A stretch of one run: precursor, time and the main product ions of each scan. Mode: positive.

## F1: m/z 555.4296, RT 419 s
Dominant (above 50% of base peak) | 255.2318
Major (15-50%) | 537.4001 256.2348
Minor (4-15%) | 555.4302 538.4028
Trace (below 4%) | 133.0848 89.0591

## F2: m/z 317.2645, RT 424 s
Dominant (above 50% of base peak) | 255.2302
Major (15-50%) | 256.2297
Minor (4-15%) | 211.2050 298.3069 74.9042 193.1949 109.0998 137.1388 204.0396 227.1923 99.1134 212.2058 129.1263 227.1625 265.2405 256.2610 95.0856 255.0215 315.2430

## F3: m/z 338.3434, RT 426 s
Dominant (above 50% of base peak) | 109.1026 214.1367 321.3169 188.1135 201.0532 156.1336 231.2335 275.2928 149.1357 237.2210
Major (15-50%) | 323.3216 327.9380 100.0807 125.0200

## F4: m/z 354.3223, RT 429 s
Dominant (above 50% of base peak) | 338.3398 331.3045 354.3197
Minor (4-15%) | 321.3153 90.0558 313.2873 95.0161 314.3015 349.3100 332.3152 233.2276 149.1367 98.8525 95.0900 310.3286 167.0398 212.2114 86.0588 208.8212 331.2025 240.2270 135.1179 163.1105 352.3246 265.2427 101.0426 163.1523 350.3174 136.0871 153.0995 331.7737 171.1418 81.0689 113.0262 121.0640 213.1299

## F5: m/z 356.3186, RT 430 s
Dominant (above 50% of base peak) | 338.3428
Major (15-50%) | 331.3018 354.3162
Minor (4-15%) | 132.1016 313.2923 321.3139 349.3166 77.0031 255.0641 147.0838 93.0366 304.3064 356.3141 85.0464 111.1097 289.9040 107.0836 135.0846 286.2005 167.1727 184.1617 303.3107 85.1045 186.8831 203.1495 297.2296 323.9824 121.1020 310.2875 333.2999 183.0855
Trace (below 4%) | 123.1164 341.7609 304.2276 332.8699 339.3289

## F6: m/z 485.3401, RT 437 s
Dominant (above 50% of base peak) | 485.3436
Minor (4-15%) | 483.2881 177.1135 390.7849 89.0575 151.1367 366.2832 305.2096 359.7580 124.1172 469.3055 125.1316 255.2327 244.2429 149.1319 305.2435
Trace (below 4%) | 411.2929 482.3164 155.1019 299.1861 473.1660 133.0886 367.7116 482.4019 392.9999 417.2809 440.1545

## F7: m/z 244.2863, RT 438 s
Dominant (above 50% of base peak) | 242.2822 85.0998
Major (15-50%) | 185.0815 124.0831 86.1067 83.0616 125.0966 101.0581 153.1258 240.0841 153.1602 85.0630

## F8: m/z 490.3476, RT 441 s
Dominant (above 50% of base peak) | 283.2613
Major (15-50%) | 284.2715
Minor (4-15%) | 171.1347 488.2904 172.1413 133.0850 166.0901 177.1137 85.1026 221.1383 83.0875 210.1161 397.2364
Trace (below 4%) | 487.8440 123.1153 144.0760 481.2629 283.2218 377.2125 89.0608 254.1733 175.0995 455.2909 488.7965 162.8836 211.7836 488.7415 191.0811 291.2775 103.0329 142.0956 480.2476 488.2512 337.2280 341.1492

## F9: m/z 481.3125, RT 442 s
Dominant (above 50% of base peak) | 283.2633 481.3075
Major (15-50%) | 89.0593 284.2683 133.0853
Minor (4-15%) | 239.2361 177.1122 199.1266
Trace (below 4%) | 479.3351 178.1179 285.2756 90.0628 221.1425 155.1000

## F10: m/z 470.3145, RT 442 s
Dominant (above 50% of base peak) | 283.2626
Major (15-50%) | 284.2672
Minor (4-15%) | 239.2352 89.0592 210.1166 333.1912 85.1003
Trace (below 4%) | 166.0909 329.2288 232.1279 127.0449 193.1181 240.2442 281.2495 177.1120 468.5517 249.7308 327.2017 80.0543 94.9780 271.1768 350.0662 421.2310 194.7934 286.2838

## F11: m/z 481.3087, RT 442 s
Dominant (above 50% of base peak) | 481.3073 283.2622
Major (15-50%) | 133.0855
Minor (4-15%) | 284.2674 89.0595 177.1112
Trace (below 4%) | 239.2366 479.3300 470.3174 87.0443 221.1398 155.0971

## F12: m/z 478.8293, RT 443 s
Dominant (above 50% of base peak) | 283.2632
Major (15-50%) | 133.0857
Minor (4-15%) | 177.1135 89.0594 284.2685 95.0852 155.0986
Trace (below 4%) | 239.2382 232.1297 470.3116 221.1346

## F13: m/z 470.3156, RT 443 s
Dominant (above 50% of base peak) | 283.2617
Major (15-50%) | 284.2672
Minor (4-15%) | 470.3185 95.0849 177.1121 89.0598 166.0911
Trace (below 4%) | 133.0860 239.2339 81.0719 377.2135 467.5401 83.0863 85.0985 399.2358 421.2335

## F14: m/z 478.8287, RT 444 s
Dominant (above 50% of base peak) | 283.2633
Major (15-50%) | 284.2657
Minor (4-15%) | 89.0602 133.0835 177.1096 239.2397 123.1147
Trace (below 4%) | 470.3208 95.0854 171.1361 255.2357 285.2677 445.0096 351.2015 221.1414 307.7233 210.1114

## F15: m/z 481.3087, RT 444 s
Dominant (above 50% of base peak) | 481.3059 283.2626
Minor (4-15%) | 133.0852 284.2663 89.0586 177.1113
Trace (below 4%) | 221.1375 239.2397 285.2706 210.1167 232.1285 87.0432 124.0822

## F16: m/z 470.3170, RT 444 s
Dominant (above 50% of base peak) | 283.2632
Minor (4-15%) | 89.0604 284.2654 470.3213 177.1164 210.1131 133.0846 239.2350 144.0749 377.2117
Trace (below 4%) | 188.0991 95.0854 85.1004 109.1010 285.2705 437.2368 283.1844 166.0915 199.1707

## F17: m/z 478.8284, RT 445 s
Dominant (above 50% of base peak) | 283.2633
Major (15-50%) | 133.0874 177.1103
Minor (4-15%) | 255.2352 284.2669 89.0598 239.2379
Trace (below 4%) | 95.0861 221.1373 109.1012 210.1185 178.1060 87.0435 284.2251 142.0849 257.2412 351.2021

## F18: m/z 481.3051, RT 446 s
Dominant (above 50% of base peak) | 481.3064 283.2622
Minor (4-15%) | 133.0853 177.1118 256.2393 284.2702 89.0587
Trace (below 4%) | 255.2333 239.2381 285.2679 85.1007 221.1345 90.0631 199.1717 134.0912 470.8320 117.0899 221.2209 123.1175 479.3336 97.1002 243.1506 175.0956 171.1469 286.2801 319.0005 329.2213

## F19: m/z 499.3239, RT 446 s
Dominant (above 50% of base peak) | 499.3247
Major (15-50%) | 283.2638
Minor (4-15%) | 284.2643
Trace (below 4%) | 133.0835 497.3402 109.1000 496.8092 381.3047 143.1087 496.3152 261.2566 315.1883 308.2268 483.3597 187.1347 319.2958 232.1273 359.2950 108.9432 353.2188 440.7674 492.8347 259.2462 283.7681 123.1173 125.1318 281.7987 333.1842 144.0809 203.1276 254.1427 441.1238 239.2349 262.2552 285.7086

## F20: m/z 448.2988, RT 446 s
Dominant (above 50% of base peak) | 283.2632
Major (15-50%) | 284.2662
Minor (4-15%) | 177.1117 133.0889 98.9833 281.1492 183.1783 239.2448 136.0754 184.1735 171.1373 255.2238 179.9696 81.0697 143.1095 181.0815 373.2762
Trace (below 4%) | 377.2093 173.0856 232.1321 281.2534 333.1912 85.0634 375.1967 134.0966 138.1330 256.2360 240.2327 421.3449 95.0843 287.3526 350.8832 412.3539 433.3409 435.3185

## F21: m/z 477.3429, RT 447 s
Dominant (above 50% of base peak) | 255.2323
Major (15-50%) | 283.2621 256.2333
Minor (4-15%) | 284.2769 361.1824 207.1803 168.1004 305.2455 254.1429 418.7406 210.1139 239.2339 284.2328 181.0935 228.1235 429.2777 475.2898 141.1661 281.2489 87.0791 99.1168 157.1210 183.9907 199.1701 311.2030 464.1685 89.0590 392.3001 184.1097 197.1302 234.2271
Trace (below 4%) | 98.0606 218.0227 227.1966 307.1105 177.1103

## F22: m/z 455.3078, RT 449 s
Dominant (above 50% of base peak) | 452.5220 98.9880 367.2399 244.7207 391.1623 395.7198 165.0797 283.2645 310.2752 218.0226 284.2675 311.2897
Major (15-50%) | 218.9633 263.0749 176.1534 239.2312 171.1369

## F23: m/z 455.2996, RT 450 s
Dominant (above 50% of base peak) | 455.2984
Minor (4-15%) | 283.2668 326.2914 309.1902 288.0717 175.0536 279.2409 86.1057 313.2746 277.2537 145.0867 195.1738 245.0463 284.8336 133.9760 179.9445 426.2937 311.2951 453.3227

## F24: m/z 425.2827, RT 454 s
Dominant (above 50% of base peak) | 425.2842
Minor (4-15%) | 283.2609 144.0989 310.2802 355.3105 368.2973 165.0950 423.1938 284.2622 410.3017 268.9511 88.0456 134.9530 267.2068 309.2747 139.1133 330.2787

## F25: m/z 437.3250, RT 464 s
Dominant (above 50% of base peak) | 437.3231
Major (15-50%) | 98.9835
Minor (4-15%) | 435.3062
Trace (below 4%) | 116.9916 109.0986 435.3772 89.0614 124.0815 100.9886 155.1442 435.1792 151.0166 422.3279 267.1650 97.0995 199.1645 253.0316 283.0936 377.2765 227.1944 284.2624

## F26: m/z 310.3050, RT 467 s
Dominant (above 50% of base peak) | 310.3076
Major (15-50%) | 119.0853 255.1188 123.0769 132.9720 255.2519 262.1895 93.0666 175.1296 164.1117 109.0997 243.1101

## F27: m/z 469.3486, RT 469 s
Dominant (above 50% of base peak) | 469.3489
Major (15-50%) | 467.5352 466.5294
Minor (4-15%) | 211.1252 95.0845 178.1179 240.1487 289.2889 146.0584 159.0858 164.1459 179.1765 261.2131 410.1843 206.8301 149.1301 425.0019 163.0594 178.1697 304.8011 325.2711 188.0698 357.1666 249.0494 264.2399 465.6895 467.3675 207.1376 349.3055 421.2146 466.2508 467.8276 406.3293 466.3610 467.2040 352.2813

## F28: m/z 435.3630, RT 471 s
Dominant (above 50% of base peak) | 98.9837
Minor (4-15%) | 415.3500 283.2619 100.9861 285.1824 284.1142 414.3440 152.0797 80.9758 99.0787 133.0864 197.0086 194.9888 213.0065 433.2777 116.9931 172.9910 266.1174
Trace (below 4%) | 267.1718 255.2299 310.2803

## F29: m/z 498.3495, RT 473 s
Dominant (above 50% of base peak) | 311.2947
Major (15-50%) | 498.3520 89.0591 133.0834 312.2954
Minor (4-15%) | 177.1096 87.0462 495.3250 134.0902 495.8174 81.0678 425.2749
Trace (below 4%) | 103.0386 199.1215 139.1429 279.1527 85.0996 212.1634 432.1445 496.3096 117.0869 168.1042 311.2093 147.0998 456.0191 172.1408 247.2438 137.1328 155.0906 189.1659 125.1304 233.1762

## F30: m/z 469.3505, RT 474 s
Dominant (above 50% of base peak) | 469.3508
Major (15-50%) | 467.5388 466.5324
Minor (4-15%) | 171.1368 227.1977 311.2906 133.0821 89.0576 159.1167 199.1694 371.2310 422.3644 299.6938 466.3292 466.7993
Trace (below 4%) | 113.0446 163.1420 421.3547 437.8447 452.3611 167.1766 347.3334 467.5015 124.0804 467.3281 83.0873 309.1863 239.1583 406.2967 289.2834

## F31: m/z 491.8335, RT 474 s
Dominant (above 50% of base peak) | 311.2954
Major (15-50%) | 297.2785 171.1397 89.0590
Minor (4-15%) | 177.1122 312.2986 298.2898 227.2034 133.0856 283.2625 87.0459 199.1699 188.1062 134.0855
Trace (below 4%) | 165.0833 85.0989 273.1666 318.2287 79.0534 146.0918 179.0005 228.2009 265.0524 328.2186 199.1292 99.0821 345.8154 467.1223 485.3332 111.1149 115.0728 261.1290 178.1160 421.2520

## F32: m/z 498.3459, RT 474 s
Dominant (above 50% of base peak) | 311.2948
Major (15-50%) | 312.2988 133.0853 495.3226 495.8241 498.3519 89.0581
Minor (4-15%) | 496.3249 87.0426 177.1125
Trace (below 4%) | 313.3053 83.0847 134.0883 155.1019 239.1437 175.0948 496.8413 268.2692 178.1167 267.2682 131.0749

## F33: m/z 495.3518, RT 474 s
Dominant (above 50% of base peak) | 311.2946
Major (15-50%) | 312.2993 133.0853 89.0592
Minor (4-15%) | 177.1127 227.1996 87.0429 221.1396
Trace (below 4%) | 171.1370 199.1240 134.0867 155.0968 199.1699 131.0704 313.2994 178.1155

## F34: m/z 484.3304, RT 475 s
Dominant (above 50% of base peak) | 311.2945
Major (15-50%) | 312.2975
Minor (4-15%) | 267.2721 133.0854 482.3545 481.2629 481.3510 166.0904 163.1513 177.1057 89.0596 164.1328 210.1226 127.0757 232.1307 211.9851 377.1339 399.3795
Trace (below 4%) | 97.0990 315.2565 174.0804 340.2003 144.0754 204.1807 311.2273 361.3175 365.2424 422.2499 437.2339 188.1046 227.1962

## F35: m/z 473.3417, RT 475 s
Dominant (above 50% of base peak) | 311.2952
Major (15-50%) | 312.2977 133.0858 89.0593 177.1122
Minor (4-15%) | 171.1392 227.1979 221.1422 155.1004 470.3515 199.1671 87.0418 471.3225 131.0677 102.0680
Trace (below 4%) | 81.0694 283.2649 267.2721 95.0831 309.1939 107.0704 80.0529 132.0671 311.1965 327.2113 165.1681

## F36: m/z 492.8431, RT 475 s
Dominant (above 50% of base peak) | 311.2938
Major (15-50%) | 133.0851 89.0592
Minor (4-15%) | 312.2968 177.1123 297.2795 267.2693 171.1374
Trace (below 4%) | 221.1407 81.0678 87.0428 298.2854 155.1032 232.1267 313.3049 199.1736 111.1185

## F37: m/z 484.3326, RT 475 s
Dominant (above 50% of base peak) | 311.2939
Major (15-50%) | 312.2968
Minor (4-15%) | 267.2686 89.0597 133.0841 188.1018 81.0700 268.2812
Trace (below 4%) | 95.0872 377.2123 137.1333 313.3004 210.1144 481.3510 343.7464 227.2061 177.1146 427.2653 117.0904 321.2340 309.1698 87.0474 111.1178

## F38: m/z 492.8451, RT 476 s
Dominant (above 50% of base peak) | 311.2948
Major (15-50%) | 89.0595 312.2979 133.0857
Minor (4-15%) | 177.1119 221.1357 297.2827 313.3024
Trace (below 4%) | 155.0981 309.1877 171.1411 80.0546 109.0989 118.0871 102.0694 397.2539 219.1303

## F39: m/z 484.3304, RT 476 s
Dominant (above 50% of base peak) | 311.2942
Major (15-50%) | 312.2969
Minor (4-15%) | 89.0594 133.0854 267.2725 210.1189 177.1104
Trace (below 4%) | 481.3558 166.0897 188.1007 171.1380 137.1346 421.2354 81.0696 227.1991

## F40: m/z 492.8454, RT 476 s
Dominant (above 50% of base peak) | 311.2939
Major (15-50%) | 133.0845 312.2997 177.1127
Minor (4-15%) | 89.0580 297.2778 199.1269 134.0866 265.1678
Trace (below 4%) | 268.2785 164.1053 221.1339 124.0794 267.2642 155.0990 157.1208 85.1000 166.0911 111.0767 81.0657 283.2546 199.1017 412.0581 98.9848 107.0697

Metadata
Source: Homo sapiens
Acquired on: maXis
Study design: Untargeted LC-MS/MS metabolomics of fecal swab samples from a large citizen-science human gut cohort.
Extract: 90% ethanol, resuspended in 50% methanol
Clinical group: unhealthy (not otherwise specified)
Material: feces
Dataset: AmericanGut3K dataset
Keywords: Fecal
